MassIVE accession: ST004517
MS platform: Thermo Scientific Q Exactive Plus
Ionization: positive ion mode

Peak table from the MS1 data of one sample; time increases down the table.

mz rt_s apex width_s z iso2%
357.2355 457 4.3e7 3 2 -
348.7224 457 2.4e7 3 2 -
696.4368 457 1.6e7 3 1 8
340.2092 457 1.6e7 3 2 -
348.2282 460 1.2e7 4 1 2
303.1703 460 1.1e7 4 1 2
114.0913 460 1.3e7 17 - -
364.2253 464 7.1e6 9 2 -
379.2487 467 4.5e7 4 2 -
740.4631 467 1.0e7 4 1 10
370.7356 467 2.4e7 4 2 -
362.2223 467 1.6e7 4 2 -
386.2384 469 7.1e6 10 2 -
114.0913 476 1.2e7 20 - -
401.2618 477 5.1e7 4 2 -
392.7486 477 2.7e7 4 2 -
384.2354 477 1.4e7 4 2 -
784.4893 477 7.4e6 4 1 10
408.2515 484 9.2e6 9 2 -
360.1653 484 5.0e6 4 1 2
423.2748 486 4.9e7 4 2 -
414.7617 486 2.7e7 4 2 -
406.2485 486 1.4e7 4 2 -
114.0913 493 1.2e7 9 - -
430.2647 493 8.1e6 9 1 -
445.2879 495 4.9e7 3 2 -
436.7748 495 2.6e7 3 2 -
428.2616 495 1.4e7 3 2 -
452.2777 500 9.1e6 9 2 -
467.3011 503 5.0e7 4 2 -
458.7880 503 2.6e7 4 2 -
450.2748 503 1.3e7 4 2 -
404.1915 503 8.3e6 5 1 3
474.2907 510 8.9e6 8 2 -
489.3140 510 4.5e7 4 2 -
480.8008 510 2.2e7 4 2 -
472.2876 510 1.2e7 4 2 -
218.2116 512 4.5e6 3 1 -
114.0913 513 1.1e7 14 - -
98.9841 513 8.9e6 4 - -
183.0780 515 8.0e7 5 1 1
155.0467 515 9.3e6 5 1 -
496.3036 517 8.2e6 8 2 -
502.8139 518 1.9e7 4 2 -
494.3008 518 1.1e7 4 2 -
511.3271 518 4.0e7 4 2 -
448.2176 518 9.3e6 5 1 4
114.0914 523 1.1e7 5 - -
533.3403 525 4.1e7 3 2 -
524.8272 525 1.8e7 3 2 -
516.3140 525 1.0e7 3 2 -
518.3170 525 7.6e6 8 2 -
319.1655 525 4.7e6 4 1 -
555.3536 531 3.5e7 4 2 -
546.8401 531 1.6e7 4 2 -
538.3270 531 8.7e6 4 2 -
540.3300 531 7.7e6 7 2 -
492.2438 532 9.7e6 4 1 5
577.3666 538 3.0e7 3 2 -
568.8534 538 1.5e7 3 2 -
560.3402 538 8.3e6 3 2 -
562.3432 538 6.3e6 7 2 -
267.1228 538 6.0e6 4 1 -
319.1655 542 4.7e6 4 1 -
114.0914 543 1.1e7 18 - -
536.2699 543 8.9e6 5 1 6
599.3796 544 2.4e7 4 2 -
590.8663 544 9.7e6 4 2 -
405.5979 544 6.1e6 3 3 -
584.3563 544 6.0e6 7 2 -
582.3532 544 5.3e6 4 2 -
621.3926 550 1.8e7 3 2 -
420.2732 550 1.2e7 4 3 -
391.2842 550 7.7e6 4 1 4
612.8795 550 7.1e6 4 2 -
408.9223 550 4.9e6 4 3 -
414.5978 550 4.5e6 4 3 -
606.3693 551 5.2e6 8 2 -
255.0654 551 4.8e6 5 1 -
868.5049 552 9.6e6 4 1 15
580.2962 554 7.5e6 5 1 6
434.9486 555 1.8e7 4 3 -
643.4055 555 1.3e7 4 2 -
423.5976 555 6.6e6 4 3 -
429.2731 555 5.9e6 4 3 -
634.8923 555 5.5e6 4 2 -
417.9221 555 4.4e6 4 3 -
628.3823 556 4.6e6 7 2 -
449.6240 560 2.1e7 3 3 -
665.4187 560 9.1e6 3 2 -
438.2731 560 8.3e6 3 3 -
443.9486 560 8.2e6 3 3 -
432.5977 560 5.6e6 3 3 -
656.9056 560 4.4e6 3 2 -
624.3224 563 7.2e6 5 1 7
464.2992 565 2.1e7 4 3 -
452.9483 565 8.6e6 4 3 -
458.6237 565 8.5e6 4 3 -
687.4315 565 6.7e6 4 2 -
447.2729 565 6.3e6 4 3 -
454.2837 567 4.6e6 7 3 -
591.3170 570 1.2e8 4 1 8
478.9746 570 2.3e7 4 3 -
467.6237 570 1.0e7 4 3 -
473.2991 570 9.9e6 4 3 -
461.9482 570 6.4e6 4 3 -
709.4445 570 6.3e6 4 2 -
468.9591 571 6.0e6 7 3 -
668.3482 572 6.6e6 4 1 7
493.6499 575 1.8e7 4 3 -
482.2991 575 9.1e6 4 3 -
487.9745 575 8.2e6 3 3 -
476.6237 575 6.5e6 3 3 -
483.6345 576 4.5e6 7 3 -
508.3255 579 1.8e7 4 3 -
496.9746 579 8.9e6 3 3 -
502.6500 579 8.9e6 3 3 -
491.2992 579 6.4e6 3 3 -
712.3746 580 4.9e6 5 1 10
498.3099 581 5.0e6 6 3 -
523.0006 583 2.0e7 3 3 -
511.6498 583 8.5e6 3 3 -
517.3252 583 8.3e6 4 3 -
505.9744 583 5.5e6 4 3 -
512.9853 585 5.2e6 6 3 -
537.6762 587 1.5e7 4 3 -
526.3254 587 7.9e6 4 3 -
532.0008 587 7.6e6 4 3 -
520.6499 587 6.3e6 3 3 -
527.6607 589 4.6e6 6 3 -
552.3513 591 1.8e7 4 3 -
541.0005 591 7.6e6 4 3 -
546.6758 591 6.8e6 4 3 -
535.3251 591 5.4e6 4 3 -
114.0913 592 1.0e7 71 - -
542.3359 594 4.5e6 6 3 -
800.4267 595 4.5e6 4 1 12
567.0269 595 1.5e7 3 3 -
555.6760 595 6.6e6 3 3 -
561.3515 595 6.4e6 3 3 -
550.0003 595 4.4e6 3 3 -
581.7022 599 1.4e7 4 3 -
576.0268 599 5.6e6 4 3 -
570.3513 599 5.3e6 4 3 -
571.6869 601 5.4e6 6 3 -
596.3777 603 1.3e7 4 3 -
590.7023 603 4.8e6 4 3 -
611.0532 606 1.1e7 4 3 -
605.3777 607 4.8e6 4 3 -
373.2737 607 2.9e7 4 1 4
355.2632 607 8.2e6 4 1 3
391.2841 607 7.7e6 4 1 4
453.2568 607 7.3e6 5 2 -
474.0558 609 4.6e6 4 - -
625.7284 610 7.9e6 4 3 -
473.8050 610 4.7e6 4 2 -
475.2697 613 8.2e6 4 2 -
484.8114 613 8.1e6 4 2 -
485.0621 613 7.5e6 4 - -
640.4037 613 5.6e6 4 3 -
496.0687 616 8.0e6 4 - -
495.8179 616 7.6e6 4 2 -
497.2829 618 8.0e6 5 2 -
507.0753 619 8.5e6 4 1 -
506.8245 619 8.3e6 4 2 -
518.0818 622 8.1e6 3 - -
517.8310 622 7.7e6 3 2 -
519.2958 623 8.0e6 4 2 -
528.8375 624 7.9e6 4 2 -
529.0883 625 8.4e6 4 - -
540.0945 627 9.2e6 3 1 -
539.8437 627 9.2e6 3 2 -
541.3087 628 6.7e6 4 2 -
551.1010 630 7.5e6 4 - -
550.8503 630 7.2e6 4 2 -
563.3220 632 6.2e6 5 2 -
562.1080 633 8.4e6 4 1 -
561.8573 633 7.7e6 4 2 -
573.1145 635 7.8e6 4 1 -
407.2791 635 7.3e6 4 1 4
572.8637 635 6.8e6 4 2 -
585.3353 637 6.1e6 4 2 -
584.1211 638 7.3e6 3 2 -
583.8703 638 6.6e6 3 2 -
139.1116 640 2.9e7 4 1 -
595.1274 640 6.9e6 3 1 -
594.8767 640 5.7e6 4 2 -
271.0600 641 1.2e7 4 1 1
607.3479 641 5.6e6 4 2 -
606.1338 643 6.0e6 3 1 -
605.8830 643 5.2e6 3 2 -
617.1406 645 4.6e6 3 - -
246.2427 658 1.7e7 4 1 -
594.1767 666 5.0e6 3 - -
594.3772 666 4.4e6 3 - -
373.2735 667 1.2e8 3 1 3
355.2629 667 7.0e7 3 1 3
817.5811 667 4.7e7 3 1 17
391.2839 667 3.3e7 3 1 4
426.3209 667 2.2e7 3 1 4
